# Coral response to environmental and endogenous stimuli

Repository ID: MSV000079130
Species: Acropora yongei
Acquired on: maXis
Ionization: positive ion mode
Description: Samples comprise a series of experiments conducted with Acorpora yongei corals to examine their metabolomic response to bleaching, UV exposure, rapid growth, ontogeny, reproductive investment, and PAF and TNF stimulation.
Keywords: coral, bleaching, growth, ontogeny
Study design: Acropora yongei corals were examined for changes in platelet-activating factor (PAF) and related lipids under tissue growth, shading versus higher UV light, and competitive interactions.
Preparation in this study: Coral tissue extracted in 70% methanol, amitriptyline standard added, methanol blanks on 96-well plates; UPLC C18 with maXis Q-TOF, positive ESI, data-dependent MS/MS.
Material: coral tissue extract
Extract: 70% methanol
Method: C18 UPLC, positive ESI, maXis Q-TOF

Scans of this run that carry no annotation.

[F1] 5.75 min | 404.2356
- 124.069/169
- 124.998/139
- 130.093/151
- 146.061/157
- 160.984/193
- 184.073/1000
- 185.074/361
- 202.060/238
- 203.073/223
- 207.130/181
- 214.017/139
- 279.926/163
- 284.106/154
- 287.121/172
- 295.096/184
- 307.162/172
- 317.158/154
- 320.050/184
- 322.129/244
- 342.199/139
- 352.981/232
- 396.076/184

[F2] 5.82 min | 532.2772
- 132.101/126
- 180.151/121
- 184.080/107
- 189.125/107
- 231.176/107
- 242.201/132
- 276.129/1000
- 277.131/130
- 277.216/113
- 278.121/115
- 285.244/229
- 319.104/109
- 334.275/115
- 351.243/168
- 357.170/125
- 365.385/107
- 424.884/132
- 437.222/126
- 453.508/117
- 455.515/128
- 486.105/119
- 532.278/623

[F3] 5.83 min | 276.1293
- 94.018/103
- 96.012/109
- 97.030/115
- 99.987/160
- 109.020/100
- 111.018/101
- 112.990/170
- 117.019/107
- 131.001/701
- 139.030/95
- 147.031/542
- 148.033/106
- 149.013/242
- 152.944/172
- 156.036/1000
- 157.034/104
- 158.064/107
- 161.075/95
- 161.138/107
- 203.025/133
- 216.971/98
- 237.129/115

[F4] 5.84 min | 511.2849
- 104.084/163
- 104.106/614
- 107.087/133
- 119.085/153
- 121.106/186
- 132.100/307
- 133.104/258
- 147.119/130
- 148.124/137
- 149.133/226
- 159.115/149
- 163.107/226
- 178.106/235
- 187.149/130
- 189.002/130
- 191.037/137
- 229.123/146
- 289.029/130
- 328.933/140
- 422.798/137
- 428.757/142
- 511.287/1000

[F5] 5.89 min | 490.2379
- 133.104/165
- 135.005/154
- 147.085/171
- 167.111/168
- 198.077/154
- 201.002/165
- 209.078/162
- 235.209/179
- 261.027/157
- 277.106/160
- 285.020/154
- 295.124/190
- 310.177/193
- 313.089/196
- 328.691/171
- 337.210/179
- 345.676/179
- 358.020/165
- 386.001/226
- 397.987/157
- 427.185/157
- 488.356/1000

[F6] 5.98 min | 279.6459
- 98.983/259
- 104.106/279
- 124.997/689
- 134.943/327
- 139.029/239
- 146.962/243
- 158.066/267
- 162.946/402
- 163.945/239
- 166.059/259
- 168.957/235
- 180.956/574
- 181.030/359
- 184.073/1000
- 192.882/267
- 203.015/263
- 225.170/227
- 240.035/239
- 240.099/1000
- 241.105/247
- 246.985/235
- 275.007/251

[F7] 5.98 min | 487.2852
- 104.113/104
- 132.107/125
- 138.075/100
- 146.979/116
- 181.052/114
- 184.072/182
- 190.997/102
- 203.057/122
- 205.079/116
- 217.203/106
- 223.058/102
- 236.986/108
- 247.116/118
- 265.117/98
- 283.072/133
- 302.894/100
- 312.258/100
- 325.244/110
- 327.102/125
- 439.839/127
- 459.128/112
- 487.287/1000

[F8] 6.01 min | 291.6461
- 101.948/201
- 104.105/231
- 105.088/306
- 115.056/245
- 124.997/626
- 133.104/201
- 139.030/231
- 149.029/201
- 162.948/218
- 166.064/405
- 167.050/245
- 167.073/224
- 176.957/201
- 181.027/769
- 184.073/779
- 185.051/248
- 185.072/201
- 198.966/401
- 210.964/204
- 229.110/235
- 233.068/221
- 240.098/1000

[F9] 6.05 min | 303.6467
- 91.053/329
- 104.106/345
- 107.089/144
- 110.102/142
- 124.999/582
- 139.032/166
- 145.028/223
- 154.942/199
- 162.943/231
- 166.062/412
- 180.955/219
- 181.025/369
- 184.073/1000
- 191.036/178
- 212.235/765
- 223.005/154
- 236.988/162
- 240.098/972
- 241.100/185
- 263.907/182
- 265.104/164
- 296.068/150

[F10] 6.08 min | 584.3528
- 104.069/40
- 104.105/56
- 181.025/34
- 184.074/87
- 196.066/36
- 210.088/36
- 234.139/37
- 346.127/34
- 350.093/35
- 360.136/34
- 367.196/157
- 387.473/35
- 425.267/41
- 452.039/35
- 481.262/134
- 482.246/90
- 503.188/65
- 525.281/1000
- 526.285/411
- 527.289/98
- 528.372/34
- 563.375/50

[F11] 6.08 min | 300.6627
- 93.073/263
- 104.106/642
- 107.016/255
- 119.086/255
- 125.002/514
- 131.087/442
- 132.101/829
- 149.036/287
- 156.034/307
- 157.070/271
- 169.070/287
- 173.053/271
- 184.071/1000
- 192.957/546
- 198.972/366
- 226.103/259
- 234.136/836
- 254.281/331
- 254.997/291
- 265.107/263
- 270.278/510
- 282.279/395

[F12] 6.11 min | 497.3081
- 97.033/178
- 121.097/443
- 127.041/207
- 135.121/181
- 161.132/259
- 184.081/224
- 187.149/184
- 214.035/190
- 223.992/187
- 233.232/164
- 236.147/1000
- 237.155/305
- 245.149/164
- 275.099/181
- 319.235/195
- 351.218/170
- 362.144/207
- 364.937/170
- 391.278/184
- 395.067/178
- 478.355/319
- 492.091/201

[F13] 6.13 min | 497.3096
- 95.086/49
- 104.104/54
- 119.093/51
- 125.001/181
- 125.094/50
- 144.102/47
- 167.102/54
- 175.156/59
- 184.073/1000
- 185.078/126
- 186.078/49
- 218.139/47
- 236.150/119
- 240.090/47
- 254.138/47
- 275.192/50
- 314.274/80
- 334.177/50
- 383.246/65
- 413.294/55
- 478.341/86
- 495.376/52

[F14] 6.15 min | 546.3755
- 100.111/49
- 144.100/54
- 184.072/143
- 193.123/48
- 201.094/59
- 218.132/49
- 219.135/46
- 229.192/45
- 236.147/60
- 240.093/46
- 263.122/57
- 282.867/57
- 325.061/50
- 363.293/142
- 372.012/44
- 387.287/60
- 409.270/47
- 433.211/44
- 457.279/44
- 463.235/45
- 478.318/46
- 546.376/1000

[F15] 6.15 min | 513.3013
- 104.109/127
- 126.057/141
- 169.083/146
- 184.074/152
- 197.051/141
- 199.143/144
- 240.095/163
- 241.041/127
- 246.119/146
- 249.160/180
- 250.163/146
- 273.103/144
- 292.109/185
- 295.090/155
- 348.029/160
- 357.158/144
- 375.046/182
- 384.037/144
- 424.458/193
- 457.220/141
- 461.399/133
- 513.299/1000

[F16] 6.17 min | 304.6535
- 95.017/130
- 97.966/130
- 104.105/273
- 112.991/203
- 125.001/701
- 126.012/156
- 136.928/162
- 149.029/275
- 158.035/132
- 162.949/139
- 167.041/193
- 181.025/589
- 184.072/1000
- 209.045/134
- 229.009/139
- 234.087/201
- 240.099/422
- 246.047/145
- 261.118/136
- 266.094/141
- 270.043/147
- 289.151/182

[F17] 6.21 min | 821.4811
- 208.809/52
- 232.288/44
- 233.098/43
- 288.741/42
- 289.152/1000
- 289.689/49
- 290.156/138
- 300.285/53
- 307.164/122
- 307.208/43
- 336.659/55
- 437.354/49
- 521.309/52
- 531.275/41
- 533.250/44
- 534.827/46
- 555.319/128
- 556.231/46
- 580.268/51
- 594.268/57
- 718.293/46
- 819.324/43

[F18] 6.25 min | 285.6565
- 104.107/563
- 112.988/284
- 121.023/372
- 124.998/233
- 130.029/330
- 130.996/256
- 136.929/274
- 138.096/298
- 149.032/274
- 158.916/293
- 162.947/237
- 163.011/251
- 184.075/1000
- 202.038/316
- 202.913/233
- 207.073/242
- 224.105/251
- 226.004/312
- 242.917/265
- 258.050/256
- 269.272/246
- 276.726/302

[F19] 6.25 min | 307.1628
- 104.105/1000
- 112.988/321
- 118.919/305
- 130.999/300
- 132.057/305
- 135.035/401
- 136.934/364
- 155.073/305
- 158.043/364
- 169.042/406
- 171.056/385
- 184.073/792
- 185.074/305
- 199.076/305
- 200.105/369
- 212.953/283
- 228.979/294
- 277.148/300
- 293.328/380
- 295.191/283
- 296.051/289
- 305.161/813

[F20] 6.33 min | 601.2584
- 107.964/39
- 123.118/43
- 132.098/39
- 137.058/60
- 177.031/46
- 250.976/37
- 267.075/39
- 288.999/56
- 302.991/37
- 308.000/39
- 309.077/45
- 315.219/53
- 325.018/39
- 332.284/43
- 363.242/62
- 364.260/37
- 366.699/38
- 372.895/49
- 376.261/38
- 384.225/44
- 443.138/44
- 601.265/1000

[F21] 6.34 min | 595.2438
- 161.010/116
- 165.089/113
- 228.954/116
- 237.982/118
- 264.961/118
- 282.981/177
- 301.001/244
- 311.148/130
- 344.688/153
- 357.017/139
- 358.013/162
- 369.230/130
- 375.030/204
- 399.020/122
- 433.207/124
- 467.210/116
- 535.224/132
- 555.054/126
- 577.190/126
- 577.233/126
- 593.246/118
- 595.245/1000

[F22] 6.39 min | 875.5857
- 121.101/46
- 215.119/50
- 242.039/65
- 266.282/54
- 389.308/110
- 395.250/58
- 416.236/57
- 420.293/48
- 438.298/1000
- 439.301/181
- 440.297/126
- 441.664/47
- 457.296/48
- 475.119/46
- 493.354/53
- 504.334/77
- 508.224/46
- 512.349/52
- 525.210/61
- 537.292/52
- 553.072/55
- 762.233/49

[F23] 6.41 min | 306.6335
- 104.104/408
- 121.104/417
- 124.999/323
- 128.985/352
- 133.098/331
- 135.119/411
- 136.932/1000
- 139.029/276
- 140.013/276
- 154.940/619
- 166.069/378
- 172.949/343
- 181.024/264
- 184.072/569
- 192.959/680
- 210.967/810
- 213.980/305
- 228.977/639
- 240.101/487
- 241.105/276
- 267.123/513
- 275.135/305

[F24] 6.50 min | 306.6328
- 91.066/368
- 130.027/436
- 136.931/454
- 150.134/417
- 154.942/1000
- 171.024/374
- 172.954/417
- 175.140/405
- 184.071/515
- 192.956/454
- 210.967/773
- 218.054/387
- 226.899/368
- 228.978/442
- 229.976/478
- 265.101/368
- 267.119/417
- 272.912/417
- 279.126/405
- 281.150/509
- 284.124/356
- 291.132/411

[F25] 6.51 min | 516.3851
- 104.106/270
- 132.101/378
- 133.103/172
- 148.998/95
- 158.961/93
- 190.030/79
- 196.010/84
- 216.063/77
- 249.182/77
- 276.064/77
- 311.366/93
- 316.319/79
- 330.129/109
- 365.956/104
- 385.201/84
- 428.127/103
- 446.147/77
- 490.909/88
- 498.380/82
- 499.286/92
- 514.281/124
- 516.389/1000

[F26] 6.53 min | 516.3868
- 98.065/218
- 104.109/198
- 105.109/225
- 108.963/191
- 117.093/263
- 163.075/206
- 203.061/221
- 256.916/168
- 259.096/256
- 299.892/195
- 313.145/198
- 314.661/210
- 354.973/240
- 362.368/191
- 367.260/179
- 381.176/183
- 401.860/168
- 409.270/187
- 469.127/206
- 499.278/191
- 516.381/1000
- 516.387/809

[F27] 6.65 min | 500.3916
- 107.078/121
- 135.000/119
- 137.139/111
- 144.095/145
- 162.110/115
- 167.014/123
- 184.072/123
- 195.003/119
- 207.098/106
- 236.148/1000
- 237.151/130
- 255.139/106
- 326.951/130
- 340.288/113
- 365.207/117
- 367.118/153
- 389.201/113
- 459.245/325
- 460.249/208
- 467.313/125
- 482.394/125
- 500.390/440

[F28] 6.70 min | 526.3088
- 98.988/98
- 126.004/102
- 146.964/89
- 154.059/82
- 163.021/86
- 184.072/1000
- 186.076/96
- 198.989/88
- 236.150/98
- 249.082/95
- 269.145/88
- 285.283/84
- 341.300/332
- 374.400/91
- 383.169/102
- 419.186/114
- 420.409/86
- 424.311/88
- 429.356/93
- 475.329/95
- 489.821/98
- 506.358/91

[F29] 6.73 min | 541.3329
- 128.018/180
- 165.053/158
- 198.142/142
- 211.113/142
- 215.885/148
- 222.942/173
- 260.912/177
- 273.899/189
- 312.146/218
- 321.897/186
- 327.160/142
- 329.211/155
- 373.160/164
- 378.837/161
- 381.188/151
- 395.480/177
- 395.989/167
- 413.873/180
- 424.479/167
- 430.279/145
- 453.500/161
- 541.337/1000

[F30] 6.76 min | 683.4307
- 141.092/236
- 251.102/213
- 262.922/198
- 288.134/166
- 291.097/162
- 292.862/162
- 298.247/153
- 304.876/204
- 328.884/178
- 342.918/191
- 367.055/159
- 371.169/226
- 382.273/166
- 397.226/156
- 414.919/175
- 469.274/146
- 534.774/201
- 545.221/146
- 548.791/166
- 553.355/162
- 607.814/159
- 683.433/1000

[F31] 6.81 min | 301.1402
- 104.108/393
- 112.992/407
- 118.922/343
- 125.002/193
- 136.930/833
- 154.939/510
- 158.966/250
- 159.041/257
- 162.947/203
- 172.945/193
- 181.029/210
- 181.966/233
- 184.073/1000
- 192.957/333
- 194.972/330
- 198.965/193
- 210.965/380
- 217.006/180
- 224.054/253
- 224.108/200
- 231.000/177
- 242.947/183

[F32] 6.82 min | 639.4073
- 106.113/161
- 139.112/145
- 184.073/1000
- 184.101/154
- 276.100/167
- 301.141/167
- 307.979/145
- 333.188/188
- 363.262/191
- 375.223/170
- 383.117/185
- 398.233/148
- 441.238/148
- 452.970/164
- 463.346/173
- 511.270/207
- 527.534/170
- 539.268/164
- 549.824/148
- 580.220/179
- 637.346/222
- 639.408/238

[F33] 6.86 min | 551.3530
- 112.053/103
- 120.092/93
- 158.966/93
- 163.074/96
- 170.931/106
- 180.071/88
- 184.074/613
- 195.003/105
- 215.119/98
- 254.075/88
- 290.204/100
- 307.229/83
- 318.944/83
- 341.305/96
- 363.292/145
- 376.852/96
- 381.285/103
- 432.304/98
- 444.264/98
- 461.261/179
- 469.273/88
- 551.352/1000

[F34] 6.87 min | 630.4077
- 121.062/142
- 146.981/127
- 201.052/130
- 253.140/112
- 258.113/122
- 272.077/130
- 313.106/130
- 353.160/135
- 363.211/1000
- 364.213/303
- 377.165/120
- 447.334/230
- 447.369/152
- 448.352/120
- 518.704/127
- 523.270/130
- 546.228/127
- 546.342/183
- 557.241/115
- 571.336/863
- 572.346/218
- 603.419/122

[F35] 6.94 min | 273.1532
- 97.062/66
- 104.104/58
- 118.920/144
- 136.929/1000
- 154.014/54
- 154.942/279
- 158.925/58
- 162.946/59
- 172.952/130
- 174.944/85
- 175.959/64
- 177.123/54
- 178.940/59
- 180.955/93
- 192.957/53
- 211.990/54
- 216.979/101
- 222.024/58
- 226.012/55
- 240.127/67
- 243.972/54
- 249.005/55

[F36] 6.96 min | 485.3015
- 145.999/104
- 176.991/99
- 194.997/31
- 292.691/30
- 312.325/49
- 427.255/84
- 445.210/33
- 445.269/1000
- 446.275/101
- 461.226/50
- 479.251/32

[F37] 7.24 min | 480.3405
- 121.060/165
- 124.938/133
- 149.092/151
- 155.011/244
- 158.111/159
- 186.084/194
- 205.079/130
- 205.119/136
- 214.991/159
- 264.069/139
- 267.111/145
- 277.180/145
- 299.079/159
- 308.331/1000
- 309.336/226
- 326.342/313
- 331.183/159
- 367.208/191
- 406.307/287
- 407.294/183
- 418.204/174
- 462.326/299

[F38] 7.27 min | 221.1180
- 98.974/276
- 100.044/135
- 103.052/151
- 105.070/230
- 112.990/392
- 115.056/141
- 117.071/129
- 118.035/160
- 119.082/120
- 121.102/127
- 128.064/178
- 131.000/1000
- 133.028/162
- 143.086/212
- 145.026/125
- 147.068/131
- 151.060/145
- 161.080/131
- 169.019/187
- 172.085/137
- 175.048/129
- 182.931/122

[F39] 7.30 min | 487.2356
- 104.109/148
- 177.000/144
- 180.020/105
- 223.063/142
- 236.193/99
- 253.872/116
- 291.905/99
- 306.831/114
- 312.121/146
- 329.880/116
- 341.250/124
- 367.193/1000
- 368.196/483
- 369.188/103
- 369.215/99
- 386.202/88
- 387.214/101
- 403.281/109
- 431.204/109
- 457.262/107
- 471.327/148
- 485.237/137

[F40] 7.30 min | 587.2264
- 174.136/118
- 205.193/94
- 223.105/107
- 237.154/118
- 246.944/100
- 300.105/118
- 311.259/100
- 329.200/114
- 373.229/129
- 425.290/147
- 455.213/96
- 459.328/96
- 466.913/98
- 475.293/116
- 487.264/109
- 511.205/194
- 513.228/114
- 515.252/100
- 523.329/116
- 528.198/116
- 567.368/116
- 587.226/1000

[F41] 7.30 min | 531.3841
- 121.099/165
- 133.102/140
- 153.023/156
- 184.072/150
- 192.940/106
- 273.116/171
- 277.113/137
- 291.168/146
- 297.186/156
- 305.118/162
- 305.171/165
- 319.922/137
- 359.245/118
- 397.174/150
- 403.221/109
- 404.277/159
- 413.128/115
- 415.283/150
- 440.327/103
- 501.548/137
- 529.360/137
- 531.383/1000

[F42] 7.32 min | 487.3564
- 135.010/106
- 146.102/82
- 184.075/90
- 190.137/82
- 237.145/106
- 259.109/84
- 315.110/104
- 317.209/72
- 319.197/81
- 349.178/99
- 350.175/79
- 367.195/422
- 368.202/128
- 387.340/97
- 403.276/78
- 404.289/72
- 419.190/84
- 445.286/74
- 467.250/76
- 471.318/79
- 485.509/78
- 487.361/1000

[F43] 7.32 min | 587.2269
- 173.139/134
- 175.146/148
- 177.084/145
- 203.069/134
- 247.198/192
- 272.239/192
- 287.178/148
- 319.264/145
- 333.181/198
- 336.291/131
- 343.202/131
- 350.235/195
- 376.988/172
- 417.232/140
- 425.264/198
- 458.012/174
- 484.234/128
- 527.210/125
- 543.234/270
- 567.284/180
- 584.895/203
- 587.225/1000

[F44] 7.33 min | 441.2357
- 119.080/278
- 139.082/310
- 142.024/300
- 160.975/310
- 163.077/342
- 165.007/273
- 184.077/283
- 201.165/342
- 209.082/273
- 215.178/305
- 221.118/289
- 229.108/332
- 251.099/289
- 253.251/289
- 283.099/283
- 294.912/310
- 319.197/909
- 320.200/294
- 337.203/1000
- 338.211/289
- 341.203/273
- 385.318/283

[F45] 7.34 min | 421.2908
- 91.053/93
- 131.005/123
- 137.127/106
- 147.041/106
- 147.119/185
- 149.007/163
- 152.013/92
- 155.029/97
- 161.033/123
- 172.127/103
- 175.096/176
- 184.102/95
- 201.063/101
- 212.121/132
- 213.035/95
- 223.070/110
- 361.228/139
- 363.291/97
- 367.192/112
- 403.234/106
- 403.286/1000
- 404.286/205

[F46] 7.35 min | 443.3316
- 135.001/79
- 179.135/90
- 183.039/87
- 211.055/73
- 213.067/79
- 223.132/81
- 236.943/64
- 242.923/67
- 257.960/66
- 271.041/72
- 276.935/61
- 280.120/67
- 289.158/66
- 323.259/75
- 331.266/98
- 344.881/78
- 347.013/90
- 349.159/69
- 367.187/62
- 377.270/82
- 389.211/105
- 443.336/1000

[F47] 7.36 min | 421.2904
- 133.088/112
- 137.104/148
- 141.091/126
- 149.019/126
- 151.006/85
- 160.985/108
- 161.027/108
- 165.022/138
- 166.942/94
- 177.007/94
- 177.087/96
- 257.104/85
- 293.230/87
- 318.063/100
- 332.204/142
- 343.906/89
- 355.183/110
- 375.297/106
- 385.267/140
- 401.299/152
- 403.281/1000
- 404.284/293

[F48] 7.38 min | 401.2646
- 109.067/98
- 129.015/132
- 129.052/173
- 135.112/124
- 142.076/130
- 145.098/100
- 171.006/128
- 198.952/103
- 201.163/100
- 215.116/130
- 215.149/94
- 257.098/124
- 266.074/105
- 269.001/115
- 272.107/100
- 276.934/130
- 317.194/126
- 332.197/124
- 359.275/107
- 375.189/105
- 375.841/132
- 399.309/1000

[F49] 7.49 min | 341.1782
- 105.000/644
- 111.981/220
- 119.087/178
- 129.991/237
- 133.103/187
- 136.022/164
- 147.123/256
- 165.022/334
- 171.090/178
- 181.056/192
- 193.052/173
- 202.049/370
- 211.063/242
- 224.068/217
- 233.085/206
- 235.066/187
- 255.180/176
- 262.087/228
- 271.103/198
- 285.158/167
- 323.262/178
- 341.179/1000

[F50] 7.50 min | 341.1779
- 91.074/146
- 93.073/148
- 104.998/226
- 105.070/189
- 110.974/173
- 111.983/342
- 151.038/146
- 153.022/159
- 158.026/159
- 165.022/291
- 166.027/197
- 167.037/195
- 183.035/311
- 184.042/154
- 211.062/189
- 224.068/232
- 229.068/150
- 231.070/189
- 245.079/171
- 303.237/148
- 339.161/154
- 341.179/1000

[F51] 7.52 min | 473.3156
- 109.096/64
- 119.087/70
- 133.101/111
- 135.081/65
- 149.131/77
- 161.131/70
- 170.112/61
- 177.133/121
- 203.148/60
- 217.152/60
- 233.150/77
- 247.165/112
- 261.188/119
- 276.163/62
- 304.236/114
- 341.178/1000
- 342.179/262
- 359.187/82
- 360.187/153
- 364.287/62
- 443.268/69
- 459.314/61

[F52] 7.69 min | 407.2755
- 132.009/98
- 156.992/122
- 159.116/113
- 175.151/130
- 177.132/125
- 179.145/130
- 188.953/137
- 189.890/149
- 209.154/122
- 222.007/146
- 235.197/144
- 246.153/130
- 281.174/355
- 282.185/106
- 285.293/132
- 289.883/113
- 295.156/230
- 347.169/113
- 357.286/110
- 358.179/110
- 387.211/125
- 407.279/1000

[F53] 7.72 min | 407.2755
- 123.081/75
- 131.087/66
- 135.051/71
- 163.036/65
- 169.043/68
- 170.055/73
- 182.111/79
- 183.117/75
- 184.066/75
- 191.098/76
- 191.145/91
- 194.936/82
- 256.211/82
- 281.172/229
- 282.172/69
- 282.222/65
- 286.831/88
- 295.150/448
- 296.153/134
- 324.892/97
- 332.161/115
- 407.276/1000

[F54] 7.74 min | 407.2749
- 149.027/141
- 167.030/136
- 184.061/108
- 188.169/123
- 242.919/115
- 251.095/123
- 279.168/82
- 281.016/95
- 281.168/197
- 282.172/144
- 291.154/113
- 294.892/126
- 295.150/149
- 296.164/120
- 303.223/138
- 311.201/97
- 313.205/120
- 328.894/156
- 340.346/118
- 343.164/97
- 365.313/136
- 407.278/1000

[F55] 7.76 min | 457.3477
- 125.096/139
- 131.000/167
- 164.059/119
- 177.007/132
- 205.156/124
- 218.127/117
- 250.900/167
- 289.171/134
- 295.144/142
- 295.180/244
- 313.206/149
- 323.202/129
- 331.216/119
- 336.403/144
- 350.234/142
- 357.237/132
- 395.241/122
- 401.233/117
- 405.254/112
- 411.302/147
- 424.827/127
- 457.350/1000

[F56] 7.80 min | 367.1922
- 97.968/278
- 105.002/175
- 107.093/211
- 112.996/275
- 117.067/166
- 119.016/305
- 133.031/218
- 147.126/172
- 152.172/187
- 169.013/184
- 190.049/160
- 193.046/224
- 219.066/260
- 224.078/169
- 231.072/245
- 231.119/178
- 237.077/218
- 277.107/293
- 299.703/163
- 309.220/175
- 330.046/184
- 367.195/1000

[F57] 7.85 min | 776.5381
- 104.105/87
- 184.073/1000
- 185.076/219
- 200.133/109
- 232.179/103
- 235.918/82
- 367.189/80
- 369.157/134
- 373.197/100
- 381.230/86
- 385.200/75
- 407.741/80
- 421.846/80
- 429.293/82
- 447.851/107
- 461.323/84
- 463.270/77
- 482.370/80
- 506.861/96
- 514.299/96
- 759.535/116
- 776.546/356

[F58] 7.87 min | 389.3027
- 101.057/95
- 105.071/95
- 108.090/108
- 122.096/97
- 129.054/106
- 135.116/99
- 137.062/102
- 137.129/97
- 150.027/106
- 155.083/102
- 171.084/110
- 176.997/117
- 191.043/92
- 220.204/106
- 232.070/118
- 235.120/106
- 247.088/97
- 262.135/99
- 343.193/1000
- 344.198/145
- 361.210/201
- 362.206/101

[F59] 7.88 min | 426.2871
- 135.118/487
- 139.007/655
- 157.087/434
- 171.110/434
- 186.135/646
- 221.156/752
- 225.152/451
- 232.136/637
- 239.076/478
- 246.188/938
- 255.123/451
- 259.717/487
- 265.040/690
- 295.167/566
- 301.130/1000
- 307.079/540
- 327.222/487
- 343.194/903
- 345.224/531
- 370.187/522
- 379.247/513
- 424.331/451

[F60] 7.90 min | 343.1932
- 107.085/183
- 110.974/220
- 115.053/129
- 119.086/189
- 121.104/214
- 137.027/187
- 145.100/168
- 151.043/207
- 171.030/146
- 176.090/135
- 183.063/138
- 185.046/123
- 192.047/160
- 211.065/189
- 213.122/148
- 223.071/191
- 232.074/127
- 235.065/125
- 249.124/127
- 251.102/133
- 325.201/133
- 343.193/1000
